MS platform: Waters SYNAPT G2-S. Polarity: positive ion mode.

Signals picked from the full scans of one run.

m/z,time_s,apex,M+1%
447.1478,32,8.9e2,-
157.1085,32,8.2e2,-
380.1641,32,7.1e2,-
398.1725,32,6.8e2,-
437.1614,32,6.4e2,-
152.0816,32,6.2e2,-
637.4807,33,1.6e3,-
154.1167,33,1.5e3,-
166.1336,33,1.4e3,-
202.1087,33,9.3e2,-
195.1234,33,9.3e2,-
448.2015,33,6.5e2,-
183.1242,33,6.2e2,-
255.2103,33,6.0e2,-
168.1128,33,5.9e2,-
569.4329,33,5.5e2,-
99.0921,33,5.3e2,-
411.3974,34,1.5e3,38
164.1181,34,1.4e3,-
648.4596,34,1.3e3,-
191.1286,34,1.1e3,-
222.1709,34,1.1e3,-
218.1393,34,9.6e2,-
208.1557,34,7.9e2,-
231.1350,34,7.1e2,-
445.2360,34,6.3e2,-
372.1662,34,6.0e2,-
217.1200,34,6.0e2,-
401.1516,34,6.0e2,-
150.0891,34,5.2e2,-
205.1442,35,8.3e2,-
355.0694,35,7.4e2,-
197.1758,35,5.8e2,-
216.1236,35,5.7e2,-
169.1448,36,1.3e3,-
128.1183,36,1.1e3,-
549.4858,36,6.5e2,-
164.0933,36,6.1e2,-
453.2095,36,5.7e2,-
397.1684,36,5.3e2,-
297.2575,36,4.4e2,-
178.1328,37,1.2e3,-
132.0038,37,5.9e2,-
230.1401,37,5.9e2,-
705.5034,37,5.9e2,-
193.1282,37,5.8e2,-
685.6497,37,4.6e2,-
138.9721,37,4.4e2,-
478.1908,37,4.0e2,-
719.5206,38,5.7e2,-
182.9610,38,5.0e2,-
251.1626,38,4.9e2,-
279.8640,38,4.8e2,-
467.3710,38,4.1e2,-
603.5223,40,6.7e2,-
179.9865,40,6.5e2,-
479.2771,40,6.4e2,-
180.1115,40,6.3e2,-
575.4911,40,6.2e2,-
683.5977,40,5.3e2,-
252.1577,40,3.9e2,-
95.9536,41,5.2e2,-
636.5048,41,4.2e2,-
122.9870,42,6.0e2,-
115.0539,42,3.3e2,-
617.5065,43,4.3e2,-
457.2884,44,4.7e2,-
831.6798,44,4.3e2,-
96.9379,46,5.0e2,-
252.9065,46,4.0e2,-
150.0665,46,3.3e2,-
122.0198,46,3.2e2,-
233.0809,47,5.5e2,-
381.1752,47,5.4e2,-
139.1058,47,4.8e2,-
463.3300,47,4.2e2,-
145.1004,48,4.7e2,-
399.3246,48,4.7e2,-
599.5060,50,4.2e2,-
365.2052,51,4.4e2,-
141.0708,51,3.9e2,-
458.2145,51,3.5e2,-
435.1987,52,3.7e2,-
638.6049,54,4.0e2,-
